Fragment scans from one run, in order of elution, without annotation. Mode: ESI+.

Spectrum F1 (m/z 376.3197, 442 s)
121.070:999 227.206:959 374.254:517 97.069:457 138.081:397 139.098:306 335.189:306 314.208:281 199.014:261 349.258:176 237.021:171 331.124:171 227.149:151 203.990:146 356.222:141 280.192:90 336.144:70

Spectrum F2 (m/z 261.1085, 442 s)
261.108:999 245.228:130 137.137:127 175.137:75 242.186:61 165.168:57 245.116:28 161.138:18

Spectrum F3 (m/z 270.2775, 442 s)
270.277:999 234.208:180 116.106:163 113.073:123 229.190:110 235.115:110 251.122:93

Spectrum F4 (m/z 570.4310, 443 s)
570.429:999 261.119:54 568.370:52 227.210:44 567.378:36 269.137:35 279.226:31 568.426:30 228.208:28 345.222:24 553.339:24 554.432:24 273.041:23 294.248:23 311.211:22 509.426:22 171.043:22 344.177:22 259.149:21 107.082:20 313.310:20 568.222:20 117.102:20 191.025:20 95.082:19 257.246:19 355.264:18 500.336:18

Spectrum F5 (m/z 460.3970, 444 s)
310.308:999 460.399:370 311.314:217 283.259:132 194.135:85 284.253:53 89.060:45

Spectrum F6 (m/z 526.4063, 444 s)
526.402:999 507.368:97 229.139:93 524.365:86 524.308:82 523.340:60 211.176:57 523.381:57 227.186:54 185.133:53 245.132:48 509.354:46 193.156:44 149.133:43 508.333:41 121.101:40 284.278:38 171.132:37 397.262:36 405.286:36 195.137:34 293.160:34 300.202:34 135.046:33 257.220:33 270.146:33 309.263:33 339.284:33

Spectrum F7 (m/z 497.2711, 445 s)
227.131:999 495.237:574 385.140:552 311.262:519 441.207:486 216.157:475 245.135:469 481.355:447 495.337:442 245.111:425 481.293:419 244.131:408 431.349:398 110.106:370 261.100:364 215.169:353 311.244:353 122.100:315 125.097:315 222.190:309 292.156:309 308.299:309 181.111:304 216.120:304 269.115:304 449.171:304 301.206:293 441.055:293

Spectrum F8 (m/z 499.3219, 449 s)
499.320:999 497.336:234 482.351:117 481.357:85 261.103:83 497.272:82 249.167:80 227.122:76 201.156:72 256.239:70 209.115:66 286.215:65 116.076:63 171.143:63 285.241:63 198.140:62 483.330:62 197.086:61 231.094:59 269.111:59 497.447:59 179.052:58 234.074:56 281.119:55 217.184:52 466.364:52 309.197:48 294.219:47

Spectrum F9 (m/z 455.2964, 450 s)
455.300:999 169.008:81 435.355:79 327.144:78 434.387:72 295.232:65 185.150:64 161.088:59 253.042:57 214.987:55 215.022:55 309.128:55 317.253:49 401.221:49 452.399:49 143.077:48 105.034:47 141.076:47 175.079:45 197.004:45 251.231:45 114.057:44 163.141:44 281.129:43 419.330:43 295.206:42 104.078:40 161.125:39

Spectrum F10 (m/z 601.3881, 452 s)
601.394:999 339.283:102 363.162:83 319.133:71 581.392:67 317.166:64 197.119:62 261.219:51 279.166:49 599.418:49 598.395:47 279.236:42 209.205:40 318.165:37 210.147:36 557.318:36 195.105:34 261.128:34 245.095:34 581.334:34 233.020:32 245.139:32 258.207:32 321.222:32 519.378:32 250.154:32 413.325:32 341.316:31

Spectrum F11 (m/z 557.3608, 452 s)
557.363:999 319.136:125 499.361:68 275.115:45 540.372:40 539.377:39 265.148:39 275.149:37 175.101:35 521.371:33 319.105:31 320.127:31 538.373:30 107.057:30 555.348:29 209.184:27 243.127:27 176.108:26 227.095:25 93.067:25 230.153:24 233.088:24 119.087:23 281.131:23 499.158:23 541.357:23 339.288:22 183.118:22

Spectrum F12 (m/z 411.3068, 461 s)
411.305:999 409.355:93 409.282:92 184.105:89 98.961:85 98.989:85 147.115:82 373.255:74 211.103:70 248.250:70 253.260:68 351.266:65 396.201:65 212.203:63 265.202:62 392.255:62 395.306:60 351.332:57 134.100:55 372.340:55 199.151:46 377.267:46 239.153:44 257.047:27 226.138:24

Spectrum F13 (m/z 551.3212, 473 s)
549.372:999 549.294:132 227.203:85 297.267:58 532.413:48

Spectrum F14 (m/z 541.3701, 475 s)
541.369:999 539.345:111 469.319:90 523.345:60 283.162:55 369.206:55 524.397:53 539.531:47 539.846:47 523.383:46 289.185:46 227.210:44 539.409:42 239.134:41 219.133:40 538.436:39 139.107:39 173.100:38 213.147:38 311.292:38 277.218:37 356.270:36 123.086:36 286.154:36 239.060:35 271.157:35 280.229:34 225.110:32

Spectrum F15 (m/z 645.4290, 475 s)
645.426:999 291.190:592 333.202:347 351.211:168 642.482:148 255.227:132 335.190:123 336.187:108 335.157:104 643.491:100 351.163:99 267.148:95 292.197:90 292.171:88 207.097:85 627.465:82 643.399:82 352.207:76 353.171:75 271.086:74 382.205:74 250.137:67 345.202:67 349.198:64 208.091:63 629.460:63 167.170:62 117.092:60

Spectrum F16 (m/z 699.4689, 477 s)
699.459:999 697.510:94 284.277:93 283.263:92 697.453:70 415.242:65 257.050:57 559.369:57 127.117:56 185.154:55 401.200:53 207.205:51 383.193:50 174.139:49 467.375:48 176.126:47 383.262:47 696.562:47 227.188:46 697.609:46 199.171:45 163.030:43 139.092:42 363.241:42 383.336:42 467.173:42 202.095:42 421.259:42

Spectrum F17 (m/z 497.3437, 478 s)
497.341:999 478.377:76 477.346:72 110.097:63 494.839:61 288.143:60 495.313:60 454.195:59 182.156:58 334.241:58 214.128:56 251.167:56 239.222:53 250.195:53 199.166:52 481.336:52 109.073:50 182.133:50 227.202:50 200.158:48 216.957:48 217.119:45 236.109:45 244.123:43 339.264:42 441.269:42 215.114:40 339.065:40

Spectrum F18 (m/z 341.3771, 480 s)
265.311:999 163.109:744 247.297:481 323.355:476 105.058:458 121.129:360 163.079:342 341.375:331 266.313:284 248.302:223 150.154:187 190.207:181 164.115:174 97.107:163 233.099:160 97.124:158 209.219:145 135.151:139 229.192:139 185.185:124 191.195:121 324.369:121 277.295:118 179.212:116 283.328:113 163.183:110 165.181:108 166.120:105

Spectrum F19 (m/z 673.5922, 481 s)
673.590:999 671.620:310 175.161:152 99.005:146 379.377:140 670.573:128 670.605:126 407.281:113 279.300:112 291.274:100 671.670:98 319.283:89 157.153:87 295.296:87 255.277:80 379.349:80 318.239:78 159.172:74 617.413:74 233.227:72 319.327:72 229.171:71 278.270:70 239.179:68 125.093:65 183.126:63 311.378:63 321.184:63

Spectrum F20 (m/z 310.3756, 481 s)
310.378:999 100.091:57 211.230:56 293.283:51 254.292:47 97.084:43 241.221:43 198.230:35 256.293:35 170.193:34 173.169:34 226.256:29 81.079:28 114.087:28 181.126:27 195.164:17 291.256:12

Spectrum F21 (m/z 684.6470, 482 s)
684.647:999 664.646:35 175.148:34 682.630:24 133.100:16 468.426:16 481.320:16 259.302:16 456.463:15 239.094:15 540.456:15 255.285:14 121.126:14 189.173:14 209.166:13 310.312:13 95.067:13 227.247:13 277.282:13 299.230:13 352.020:13 99.005:12 607.828:12 335.281:12 239.270:12 648.596:12 171.140:11 305.126:11

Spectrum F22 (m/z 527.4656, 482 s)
527.458:999 244.198:466 103.089:253 235.223:246 439.456:242 138.171:235 467.444:235 525.481:235 229.194:231 509.491:231 178.156:227 297.232:227 226.165:220 269.127:216 217.159:205 244.245:205 223.121:198 410.366:198 107.103:190 183.125:186 89.080:183 451.439:171 469.456:168 188.177:164 227.170:164 241.186:164 198.192:160 424.468:160

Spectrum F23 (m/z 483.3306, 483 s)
483.325:999 465.365:161 119.085:139 214.130:118 197.154:114 175.136:112 174.160:107 229.152:107 191.102:106 266.150:101 265.265:99 156.136:94 466.224:92 311.298:91 217.203:89 159.065:86 313.259:84 225.124:82 135.061:81 295.256:81 227.129:79 146.091:77 173.146:77 227.202:77 303.307:77 117.060:69 363.281:69 481.338:69

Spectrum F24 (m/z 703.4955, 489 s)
703.493:999 701.486:55 255.231:49 167.036:34 700.492:27 265.104:24 184.073:23 123.086:23 241.179:23 215.147:22 175.102:21 284.162:21 378.139:20 501.311:19 149.084:17 326.317:17 595.434:17 631.472:17 225.113:16 324.305:16 293.168:15 525.291:15 551.467:15 190.094:15 224.924:15 418.208:15 449.335:15 563.511:15

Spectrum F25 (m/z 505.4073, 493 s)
311.296:999 503.354:156 312.294:108 207.031:102 444.379:92 309.342:89 227.202:85 173.155:83 253.199:83 117.085:81 239.144:80 312.241:71 111.123:67 347.234:61 309.290:60 125.106:58 99.047:57 166.127:57 105.058:56 312.212:56 491.315:55 249.139:53 443.305:52 229.149:51 319.215:48 313.250:47 293.189:46 434.303:44

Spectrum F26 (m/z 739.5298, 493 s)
227.200:999 171.138:926 228.206:127 679.502:83 172.143:64

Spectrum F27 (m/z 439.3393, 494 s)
439.336:999 98.986:231 239.139:167 379.297:114 199.174:45 261.228:39 240.115:34 380.313:31 217.151:28 379.256:28 262.255:25 251.181:24 255.153:24 261.103:24 226.206:22 310.327:22 401.281:22 176.054:21 238.882:20 238.164:20 288.246:20 260.232:19 98.957:18 381.318:18 110.017:18 368.241:16 189.129:15 199.141:15

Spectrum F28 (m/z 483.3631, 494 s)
483.357:999 481.330:125 182.146:112 200.166:107 229.127:104 119.075:100 207.089:81 125.086:79 199.138:76 197.090:73 467.383:73 399.289:72 149.131:67 133.104:64 465.360:64 228.192:63 468.354:58 199.165:57 170.153:55 259.185:54 438.398:52 353.195:51 140.040:43 281.122:42 481.365:40 217.012:37 273.181:36 329.268:36

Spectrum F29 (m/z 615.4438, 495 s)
615.450:999 612.426:61 613.472:53 290.223:39 161.126:38 147.108:37 355.273:36 613.343:36 227.163:35 277.209:35 139.110:34 271.200:32 98.057:32 411.380:31 177.091:29 597.253:29 165.124:28 261.208:28 465.312:28 111.080:28 115.112:28 363.217:28 99.083:27 160.120:27 173.090:27 289.196:27 317.206:26 419.284:26

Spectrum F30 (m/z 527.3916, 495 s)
527.394:999 227.133:300 341.300:178 245.145:114 511.386:81 171.108:74 341.253:74 506.317:74 508.425:70 162.130:66 246.142:62 525.375:61 294.182:60 255.134:55 524.462:51 305.820:49 286.246:48 252.142:45 510.386:45 437.330:43 507.397:41 509.436:41 187.033:40 212.123:40 255.231:39 286.315:37 450.391:36 165.124:35

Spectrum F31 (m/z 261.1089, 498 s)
261.107:999 241.200:148

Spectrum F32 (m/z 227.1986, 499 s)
227.200:999 209.145:340 109.090:212 211.945:172 179.939:148 123.119:136

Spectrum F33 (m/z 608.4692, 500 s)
227.199:999 171.136:785 608.463:635 228.202:166 172.141:107 311.288:81 313.267:74 93.067:74 199.164:67 296.232:64 171.043:62 576.457:59 606.462:58 308.309:57 333.233:57 98.981:56 126.094:55 189.101:55 195.141:55 151.106:54 275.202:53 365.126:53 177.115:52 588.525:48 591.443:48 124.117:46 213.112:46 185.133:45

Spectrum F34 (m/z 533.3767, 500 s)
533.383:999 277.219:107 199.169:104 531.377:52 195.100:51 346.667:48 113.095:47 513.422:45 247.132:44 251.111:41 234.152:40 291.207:40 189.158:39 109.093:38 200.150:36 179.142:34 183.141:33 211.115:33 337.238:32 416.307:32 531.450:29 322.251:29 530.395:29 176.060:27 486.467:27 516.491:27 147.105:27 251.088:26

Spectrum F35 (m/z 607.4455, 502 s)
227.200:999 171.137:714 228.203:154 95.085:125 295.218:113 137.129:103 229.205:102 605.473:88 283.264:86 339.294:60 287.159:59 140.110:59 251.179:58 437.251:56 604.394:56 279.214:55 311.304:53 192.125:52 353.288:52 165.079:50 172.152:50 125.091:49 283.231:49 314.230:49 230.156:48 339.192:48 147.116:47 283.184:47

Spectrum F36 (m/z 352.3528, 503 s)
98.980:999 88.113:216 226.212:212 252.140:212 227.205:208 265.240:193 310.315:173 211.111:165 305.019:145 184.164:142 232.133:138 240.239:94

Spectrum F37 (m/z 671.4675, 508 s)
671.469:999 669.493:120 117.093:51 668.510:42 669.427:34 229.037:32 283.013:29 115.073:26 392.276:24 429.285:24 227.204:23 657.459:23 283.164:22 389.247:21 669.327:21 99.062:20 513.297:20 282.168:19 252.234:19 506.352:18 447.294:18 87.046:17 215.160:17 273.156:17 454.286:17 426.301:16 275.113:16 328.273:16

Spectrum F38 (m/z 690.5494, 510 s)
226.213:999 690.549:978 198.184:575 227.215:316 255.229:189 282.275:174 687.499:170 199.180:161 540.470:160 283.284:140 254.249:139 171.132:123 540.412:115 688.409:103 577.459:93 335.161:81 480.370:79 231.027:78 402.294:76 403.323:75 508.386:72 433.157:70 200.146:68 351.266:68 402.218:67 420.217:66 574.386:66 288.251:64

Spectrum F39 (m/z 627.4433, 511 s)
627.436:999 624.484:86 625.405:79 283.239:67 491.371:63 365.306:62 313.274:61 296.227:56 353.209:55 274.144:53 349.201:48 507.363:47 611.476:47 401.377:46 295.239:44 517.332:43 313.231:42 415.341:42 406.123:41 255.166:40 477.370:40 428.220:39 293.184:38 390.279:38 342.194:37 607.323:36 256.232:36 227.188:34

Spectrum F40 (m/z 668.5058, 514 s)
668.510:999 227.205:401 339.287:248 117.090:197 632.523:180 365.231:174 175.120:142 228.210:132 97.103:119 195.139:111 618.030:111 649.495:110 563.371:106 97.069:102 181.096:97 225.113:97 484.340:97 562.191:92 263.160:89 278.158:87 614.481:87 118.956:85 145.093:85 133.084:84 269.181:84 109.104:82 199.121:82 256.124:82

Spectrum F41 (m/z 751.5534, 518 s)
171.138:999 199.170:976 227.200:845 255.231:794 200.170:171 172.140:169 228.202:120 256.241:85 751.560:75 200.144:66 387.313:65 255.178:58 257.241:54 271.207:45 403.229:41

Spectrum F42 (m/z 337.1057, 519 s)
255.129:999 167.109:651 289.239:379

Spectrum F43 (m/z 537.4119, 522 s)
537.408:999 255.158:128 95.088:77 424.372:77 237.092:76 535.390:76 535.503:75 351.352:65 242.213:60 531.682:58 306.813:56 522.350:56 282.274:54 223.106:53 197.102:51 338.329:50 367.298:49 299.279:48 311.297:48 256.142:46 255.221:44 291.154:44 521.323:44 264.174:42 408.779:42 296.233:40 353.209:40 179.109:39

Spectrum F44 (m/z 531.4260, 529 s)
171.133:999 255.227:700 199.167:345 256.230:228 227.188:195 166.162:77 228.199:77 267.200:76 137.093:75 175.135:71 321.231:63 227.049:60 255.164:60 494.311:60 251.161:55 440.404:55 172.128:54 172.147:53 217.184:53 201.159:51 256.205:47 313.278:46 259.099:43 295.180:43 173.100:42 200.173:41 276.193:41

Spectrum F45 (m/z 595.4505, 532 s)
595.449:999 313.192:159 593.424:59 227.196:51 313.160:41 313.277:35 592.442:32 173.160:30 314.187:30 365.291:27 183.141:26 271.160:26 271.146:24 255.220:23 205.157:22 311.313:22 469.343:22 360.260:21 297.135:20 453.331:19 161.088:18 281.216:18 574.454:18 162.093:18 255.130:18 177.097:17 239.225:17 319.231:17

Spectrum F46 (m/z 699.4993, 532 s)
699.495:999 697.493:82 291.198:50 277.127:49 233.172:49 201.119:46 216.151:44 230.115:43 129.091:42 171.140:41 390.228:41 669.624:40 267.146:38 493.520:38 334.208:36 618.833:35 563.393:34 150.954:33 696.531:33 369.237:32 370.358:32 389.262:32 481.313:32 135.117:32 329.191:32 388.241:32 199.177:31 283.247:31

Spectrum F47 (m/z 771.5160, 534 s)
771.516:999 545.337:126 546.352:101 227.200:75 769.593:71 311.284:70 768.587:69 319.105:64 199.160:63 363.164:58 161.088:54 101.057:52 235.155:52 200.110:51 512.287:51 601.348:50 255.228:48 518.305:48 227.241:47 229.991:47 217.083:45 694.430:44 229.198:43 489.371:43 422.226:42 230.100:42 230.213:40 355.246:37

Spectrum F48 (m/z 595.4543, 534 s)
595.450:999 313.193:318 593.447:246 299.064:167 371.111:161 195.140:140 214.151:103 153.053:101 283.139:97 93.015:95 248.179:95 227.178:91 249.197:91 339.256:87 177.125:83 264.259:81 296.247:81 310.307:78 211.137:70 593.520:68 171.133:66 255.120:64 326.174:62 341.309:62 199.176:58 489.007:58 281.064:50 257.239:49

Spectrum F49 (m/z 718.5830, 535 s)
226.214:999 254.246:657 718.580:623 255.241:230 227.201:223 227.224:196 663.454:117 282.279:108 386.324:87 551.341:80 326.211:78 254.165:65 359.284:64 256.255:59 607.356:59 228.215:58 578.498:53 607.391:51 358.287:47 356.198:46 577.504:44 392.127:43 697.552:43 439.200:42 537.398:40

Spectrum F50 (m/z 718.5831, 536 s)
226.216:999 254.251:555 663.465:525 577.501:484 439.196:338 198.183:332 255.220:267 227.200:261 383.128:261 495.245:255 551.332:237 496.237:227 578.507:225 577.465:187 508.377:167 575.523:165 229.146:163 475.354:151 256.234:135 291.202:135 323.301:135 607.388:133 715.528:131 568.476:129 715.465:127 411.296:119 467.783:117 436.360:115

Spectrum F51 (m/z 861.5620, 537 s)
861.563:999 309.280:298 859.584:225 227.205:217 858.639:143 857.655:128 172.147:108 801.506:91 157.127:88 323.219:86 661.422:83 718.441:79 859.946:75 117.101:68 182.102:68 283.158:66 293.200:66 297.199:66 283.255:65 585.345:65 479.366:63 787.438:63 840.572:62 255.255:61 351.201:61 799.564:61 261.224:60 315.282:60

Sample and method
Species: Homo sapiens
Mass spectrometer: maXis
Preparation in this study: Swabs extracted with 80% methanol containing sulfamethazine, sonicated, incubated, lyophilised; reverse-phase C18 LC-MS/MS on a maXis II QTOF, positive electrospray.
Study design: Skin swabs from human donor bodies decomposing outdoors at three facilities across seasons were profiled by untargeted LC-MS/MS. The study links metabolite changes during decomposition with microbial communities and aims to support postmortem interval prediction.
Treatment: decomposition of donor body outdoors
Method: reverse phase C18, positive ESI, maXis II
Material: skin swab
Clinical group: deceased
Extract: 80% methanol
Title: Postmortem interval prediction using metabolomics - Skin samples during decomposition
